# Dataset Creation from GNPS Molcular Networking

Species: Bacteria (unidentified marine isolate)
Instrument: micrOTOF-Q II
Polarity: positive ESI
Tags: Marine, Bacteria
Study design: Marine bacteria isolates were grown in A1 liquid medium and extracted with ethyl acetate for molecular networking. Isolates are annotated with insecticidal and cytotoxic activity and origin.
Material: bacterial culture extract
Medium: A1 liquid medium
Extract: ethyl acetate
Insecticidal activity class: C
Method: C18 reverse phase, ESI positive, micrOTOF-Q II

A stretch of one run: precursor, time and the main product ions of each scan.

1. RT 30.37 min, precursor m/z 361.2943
strong (>30%): 359.1594 105.0619 112.0805 329.2917 320.1451 129.0303 271.2532 116.0448 283.7902 325.3104 113.0578 314.0645 178.0052 87.0387 326.2769 292.0064 345.3153 359.2940

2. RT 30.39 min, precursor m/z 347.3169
strong (>30%): 275.2498 93.0518 121.0945 126.0355 89.0566 276.2592 269.2417 294.2343 345.7993 105.1094 307.8593
medium (5-30%): 345.3832 92.0411 344.8231 334.0917 345.0404

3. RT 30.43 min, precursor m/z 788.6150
strong (>30%): 788.6038 423.3146
medium (5-30%): 357.1423 309.1838 771.5684 542.1791 290.2371 543.3444 136.0635 310.0551 461.3711 477.2662 548.5023 347.3541 115.0697 773.3988 307.1465 604.3858

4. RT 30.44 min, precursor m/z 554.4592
strong (>30%): 287.2540 371.2293 552.5936 539.4044
medium (5-30%): 551.6356 313.1787 356.0722 288.2679 297.0783 537.4521 371.0915 283.2791 285.9961 357.0618 299.0608 421.3392 283.1677 300.0674

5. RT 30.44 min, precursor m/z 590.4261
strong (>30%): 411.3576 590.4243
medium (5-30%): 412.3620 429.3812 107.0823 283.1932 337.2480 492.5425 331.3169 430.3795 353.3466 387.2216 105.0599 137.1016 166.0326 441.3690 588.5247 412.4981

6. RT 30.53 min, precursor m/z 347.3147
strong (>30%): 121.0294 105.1159 330.2896 103.0759 345.1949 98.9767 113.0607 116.0466 328.2083 97.0946 327.2727 102.0618
medium (5-30%): 328.0383 249.2514 112.0776

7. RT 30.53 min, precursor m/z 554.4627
strong (>30%): 287.2590
medium (5-30%): 355.0589 371.2176 537.4421 551.6234 288.2635 552.3736 133.0974 289.2626 357.1565 299.0521 345.2855 283.2625 551.3715 117.1086 520.6069 270.2716 552.6101

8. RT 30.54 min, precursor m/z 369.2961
strong (>30%): 369.2980
medium (5-30%): 105.0683
weak (<5%): 106.0776 111.0460 129.0510 367.2393 308.2863 95.0793 274.2414 281.1971 143.0841 351.3264 315.2988 309.3075 316.2082 335.3014 271.1469 333.2867

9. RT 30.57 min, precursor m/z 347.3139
strong (>30%): 103.0808 304.2539 280.1896 105.1115 108.0367 331.3183 328.0908 299.1740 130.0392 113.0258 260.2266 344.9590 101.0739 345.2507
medium (5-30%): 311.1719 330.1265 271.2603 344.7354

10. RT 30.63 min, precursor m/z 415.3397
strong (>30%): 413.3225
weak (<5%): 302.1048

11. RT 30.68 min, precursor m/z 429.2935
strong (>30%): 429.2945
weak (<5%): 295.2172 109.1011 277.2237 131.0836 355.0446 413.3420 427.3326 347.2905 287.2331 365.3055 379.3335 313.2296 309.2332 368.3759 382.2579 271.1500 333.2701

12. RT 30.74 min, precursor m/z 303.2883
strong (>30%): 107.0684 213.0505 91.0527
medium (5-30%): 49.0401 127.1358 112.9904 294.9021

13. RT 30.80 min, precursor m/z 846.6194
strong (>30%): 284.2660 283.2673
medium (5-30%): 133.0908 830.6162 459.3596 369.3259 448.2643 605.3397 383.9291 125.1023 601.3526 129.1001 526.2972 471.1017 130.0375 316.2550 728.0573 535.3413

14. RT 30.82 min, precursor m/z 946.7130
strong (>30%): 115.0716 435.2522 349.1742 368.2645 474.3330 130.0383 813.8560 753.3735 289.1883 283.2733 462.3238 563.2831 475.3362 120.0908 288.0811 540.6025 307.2781 931.7059

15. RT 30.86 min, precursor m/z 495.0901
strong (>30%): 130.0400
medium (5-30%): 301.2708 357.1384 131.0443 475.3206 493.2969
weak (<5%): 479.3931 117.0906 283.1733 311.2202

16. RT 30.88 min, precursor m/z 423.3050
strong (>30%): 423.3076
weak (<5%): 421.2859 251.0733 383.1954 365.1959 407.3519 109.1047 91.0641 277.2205 111.1201 386.3175 357.1521 292.1908 271.0745 367.1860 421.0522 405.3142 408.2437

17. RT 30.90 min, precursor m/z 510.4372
strong (>30%): 508.5804
medium (5-30%): 301.2743

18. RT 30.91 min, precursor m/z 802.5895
strong (>30%): 283.2626 802.5889
medium (5-30%): 284.2667 786.5537 785.5695 787.5986 109.1024 357.1710 409.3217 661.4438 463.3894 112.0698 370.7305 387.3072 242.1631 298.7384 338.2598 447.3672

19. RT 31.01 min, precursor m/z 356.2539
strong (>30%): 356.2564
medium (5-30%): 105.0677
weak (<5%): 106.0765 103.0530 284.1567 256.1969 192.1302 126.0961 109.0103 142.0638 307.2867 97.0993 325.3395 117.0617 340.2149 188.0635 130.0716 339.3018

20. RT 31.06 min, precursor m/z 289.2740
strong (>30%): 121.0602 129.0435 130.0343
medium (5-30%): 127.9226

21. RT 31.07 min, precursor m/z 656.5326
strong (>30%): 409.3332 273.2353 270.0352 410.3250 459.2721
medium (5-30%): 291.2521 639.4955 331.2858 642.4956 654.4791 283.2532 295.2304 274.2465 95.0784 271.0337 316.1188 292.0616 640.5330

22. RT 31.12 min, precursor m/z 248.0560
strong (>30%): 130.0406 113.0163
medium (5-30%): 131.0377 112.0349 114.0186

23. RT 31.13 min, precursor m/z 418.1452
strong (>30%): 302.1010 418.1477
medium (5-30%): 277.2127 365.3008 295.2171 303.1030 270.0695 416.1845
weak (<5%): 366.3051 314.0977 176.0889 296.2275 304.1060 273.1948 344.1370

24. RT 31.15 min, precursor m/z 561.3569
strong (>30%): 561.3618 307.2530 559.3950
medium (5-30%): 558.4532 102.1293 117.0378 129.0623 298.3477 331.1781 303.1935 558.1282 99.0410 339.2732 109.1193 395.1940 309.2889 105.0700 418.1272

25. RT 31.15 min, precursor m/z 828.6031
strong (>30%): 309.2804 310.2833 828.6014
medium (5-30%): 409.3409 393.2009 293.7174 508.4612 812.5993 265.1580 101.0992 400.2269 130.0507 383.3877 443.2643 559.4268 811.5628 297.1802 500.3896

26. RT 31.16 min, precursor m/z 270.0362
strong (>30%): 152.0215 111.0408
medium (5-30%): 97.0599

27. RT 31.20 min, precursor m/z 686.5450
strong (>30%): 686.5394
weak (<5%): 301.2692 667.5414 357.1548 523.4645 415.1879 495.3956 358.1367 101.0566 579.4470 270.0336 683.4404 539.4394 648.3984 459.2741 671.4978 684.4515 524.4794

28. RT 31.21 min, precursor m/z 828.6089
strong (>30%): 309.2727 310.2796 828.5965
medium (5-30%): 351.7497 439.1165 432.1998 436.3640 440.1466 524.3616 812.5543 137.0758 559.2908 423.2995 130.0479 515.0260 291.3042 437.3308 796.6689

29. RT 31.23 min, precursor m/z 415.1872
strong (>30%): 302.0985 415.1839
medium (5-30%): 413.3063 295.2315 344.1425 270.0708 357.1331 105.0659 277.2070 121.1120 279.1634 293.1996 323.3209 356.3239 240.7647 387.1285
weak (<5%): 301.1382 374.1357

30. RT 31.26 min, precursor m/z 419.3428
strong (>30%): 302.1065 365.2976 277.2149 295.2318
medium (5-30%): 303.1027 366.3072 270.0704 321.1393 259.1947 282.0739 417.4228 288.0873 107.0831 304.0943 403.2976 278.2361 176.0997 337.9518

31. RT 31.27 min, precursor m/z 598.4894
strong (>30%): 581.4783 309.2754 583.4756 376.2994 265.1641 580.4880 325.2664 329.3154 415.2603 481.3661 263.2342 117.0933 596.4076 120.0774 133.0882 407.3239 115.0715 463.0233

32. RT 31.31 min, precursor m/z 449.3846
strong (>30%): 447.3101 435.3473 102.1318 105.0750
medium (5-30%): 387.3234 296.9232 284.1743 109.1006 117.0648 127.1036 106.0660 416.3596 141.1244 414.3429 430.1443 287.1879 291.0421 385.3716

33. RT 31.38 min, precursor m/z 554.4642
strong (>30%): 537.4320 285.2704 551.6268 371.2250 552.6012 538.4227 286.2765 329.2922 539.4154 313.1653 341.2195 120.0777 551.4691
medium (5-30%): 109.0722 283.2598 479.3842 293.2257 299.1650

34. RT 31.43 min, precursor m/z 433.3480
strong (>30%): 283.2644 277.2072 284.2615
medium (5-30%): 295.2171 278.2140 365.3063 95.0894 431.4412 326.3104 347.2800 371.2181 291.1923 392.3061 273.1937 296.2236 340.2771 103.0354 109.1212

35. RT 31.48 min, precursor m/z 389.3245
strong (>30%): 283.2656
medium (5-30%): 95.0816 371.2182 387.2892 387.2041 106.0649 355.2621 108.0396 111.0317 371.3629 349.2723 282.2487 153.0929 300.0526 373.1873 166.0103 309.1648 289.0850

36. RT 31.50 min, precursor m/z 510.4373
strong (>30%): 508.5813 329.3031 493.4017 283.1719
medium (5-30%): 494.4016 435.3619 286.2784 285.2668 327.1996 508.3448 424.3145 423.3098 135.0984 323.3107 157.1467 177.1075 345.2882 115.0670

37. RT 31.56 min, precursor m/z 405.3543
strong (>30%): 283.2654
medium (5-30%): 262.0828 270.0300 284.2653 277.2106 263.2326 369.3300 126.0373 282.2552 139.9981 257.2344 287.2539 361.3437 105.0195 360.2579 284.3340 353.2056 110.0784

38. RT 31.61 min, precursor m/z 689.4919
strong (>30%): 313.3113 357.1475 397.2395 686.5580 689.4938 307.1492 283.2586 133.0847 687.5892 353.2195 358.1366 463.3893 311.3001 675.4029 314.3105 503.2979 359.1393
medium (5-30%): 635.4125

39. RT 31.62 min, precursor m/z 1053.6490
strong (>30%): 582.2889 1053.6371 596.3220 583.2883
medium (5-30%): 483.1999 1051.6652 357.1418 597.2946 380.3382 989.6224 465.2164 525.4251 328.1296 320.3181 270.0385 286.0275 541.3433 697.5599

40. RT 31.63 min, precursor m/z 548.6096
strong (>30%): 548.6067
medium (5-30%): 298.3485 546.5979 296.3294
weak (<5%): 530.3551 299.3447 492.4145 284.7194 309.2786 107.0749 341.2985 269.2502 95.0802 315.2607 303.1472 535.4331 546.4380 328.2459

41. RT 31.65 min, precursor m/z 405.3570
strong (>30%): 281.2549 270.0301 133.0941 262.0860 315.3255 109.0966 329.2844 372.2834 127.1098 263.1035 308.2054 403.2603 272.0172 291.1813
medium (5-30%): 387.3486 95.0854 157.0110 285.2730

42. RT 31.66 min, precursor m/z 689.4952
strong (>30%): 133.0803 357.1474 313.3044 680.9677 357.3357 687.5315 295.6956 635.4218 319.7639 117.0934 681.4811 341.7773 358.1395 397.2512
medium (5-30%): 363.7852 503.2950 427.8136 377.2071

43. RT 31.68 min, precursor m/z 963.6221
strong (>30%): 582.2908 583.2950
medium (5-30%): 568.2880 569.2625 382.3175 318.1750 417.2154 336.1481 283.1041 311.2812 120.0794 366.2109 584.2870 584.8151 931.7212 303.0980 571.4205 768.6179

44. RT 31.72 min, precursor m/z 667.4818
strong (>30%): 357.1468 313.3167 357.3388 283.2653 355.1477 117.0890 367.3452 659.4550 265.1622 314.3016 658.9731 309.1811 311.2910 283.1717 341.7755 331.2515 546.3320 133.0880

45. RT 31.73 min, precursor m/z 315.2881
strong (>30%): 176.0926 284.0859 133.0880 123.0203 109.0523 110.0606 313.2245 295.2930 312.3466
medium (5-30%): 136.0742 119.0339 283.7493 248.0787 131.8373 94.0386 134.0743 57.9392 304.7495

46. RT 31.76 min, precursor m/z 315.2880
strong (>30%): 284.1128 95.0808 302.0966 257.1873 299.1622 108.0600 111.0163 285.1020 313.3738 124.0209 121.0398 254.0865 295.2922 91.0496 93.0122
medium (5-30%): 105.0406 305.9023 47.8993

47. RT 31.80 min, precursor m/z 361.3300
strong (>30%): 315.2940 347.3128 97.0993
medium (5-30%): 129.0915 297.2506 149.0196 103.0681 142.1228 153.1680 111.1138 255.1582 116.0468 89.0492 112.9305 344.2292 131.1226 99.1066 343.2477

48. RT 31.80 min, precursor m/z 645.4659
strong (>30%): 313.3124 357.3349 353.2221 133.0870 309.1935 441.2754 130.0383 459.2751 371.2252 335.1684 635.3948 636.9476 397.2410 295.6885 287.1703 643.5142 265.1797 291.2206

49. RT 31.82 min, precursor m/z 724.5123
strong (>30%): 339.3387 715.9985 722.5061 383.3548 309.1903 117.0940 707.4768 133.0884 398.8114 716.4864 297.2676 295.7006 274.1784 289.1590 711.5530 353.2277 409.3398 411.3832

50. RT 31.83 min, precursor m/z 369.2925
strong (>30%): 351.3282 129.0474 354.2270 367.2468 92.0541 314.2048 300.2946 365.3422 367.1512 263.2365 280.2272
medium (5-30%): 328.7587 324.3268 105.0664 297.2150 349.3380 299.0540 185.0693

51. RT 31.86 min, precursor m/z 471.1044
strong (>30%): 471.1058
medium (5-30%): 116.0531 286.0292 469.3657
weak (<5%): 283.1746 270.0274 395.1616 130.0690 109.1097 260.1088 420.8839 438.3649 395.4057 106.0695 371.3614 273.2213 149.0503 286.9384

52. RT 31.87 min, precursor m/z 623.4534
strong (>30%): 309.1935 313.3137 621.4192 357.3253 327.2000 117.0862 133.0910 265.1659 283.2555 502.8175
medium (5-30%): 353.2262 296.1804 425.2666 614.9207 371.2317 341.7739 608.3857 463.4038

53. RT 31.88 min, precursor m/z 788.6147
strong (>30%): 788.6149
medium (5-30%): 130.0453 95.0840 780.8021
weak (<5%): 355.1596 293.2042 346.3126 357.1415 593.3976 695.8611 461.8360 349.2829 133.0763 136.0665 358.1423 628.3789 559.2781 133.1622

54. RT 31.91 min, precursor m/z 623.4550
strong (>30%): 313.3028 357.3378 133.0883 353.2194 397.2574 309.1908 614.9382 265.1650 503.3226
medium (5-30%): 371.2271 295.6898 314.3117 319.7552 117.0948 283.1806 358.3407 419.3755 89.0554

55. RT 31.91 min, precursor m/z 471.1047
strong (>30%): 471.1031
medium (5-30%): 116.0528 286.0335 469.3137 268.0289 288.0420
weak (<5%): 283.1585 128.1363 203.0990 267.0818 106.0645 133.0770 125.1348 121.0667 189.0728 375.2710 468.9127 115.0679

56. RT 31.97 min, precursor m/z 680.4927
strong (>30%): 339.3233 335.1725 672.4711 678.4660 505.3519 547.3351
medium (5-30%): 309.2137 133.0875 355.1681 117.0877 353.2144 376.7982 506.4477 661.4663 665.4785 130.0444 393.2073 639.4998

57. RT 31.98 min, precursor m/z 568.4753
strong (>30%): 301.2743 371.2249
medium (5-30%): 551.4643 566.6263 302.2747 117.0916 359.3263 468.1154 291.2119 327.2041 553.4666 356.2581 441.3254 109.0810 533.4131 565.5275 329.2933 107.1064

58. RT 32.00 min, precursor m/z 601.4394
strong (>30%): 313.3097 133.0844 357.3340 309.1938 283.1758 353.2210
medium (5-30%): 397.2508 117.0888 274.1846 314.3067 415.2521 472.2974 441.2771 442.3037 327.2066 265.1673 547.3199 311.7484

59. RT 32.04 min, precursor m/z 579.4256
strong (>30%): 313.3055 133.0828 357.3355 397.2392 270.0388 441.2619
medium (5-30%): 577.3868 265.1573 327.1979 353.2146 311.2900 463.2371 547.3444 314.3087 564.3533 283.1812 269.2764 117.0906

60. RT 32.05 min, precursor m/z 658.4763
strong (>30%): 133.0869 656.5300 353.2209 441.2786 383.3542 339.3293 649.9478 265.1559 459.2874 109.0996 111.1154 309.1952 460.2802 403.2633 397.2486
medium (5-30%): 650.4728 639.4730 267.1754
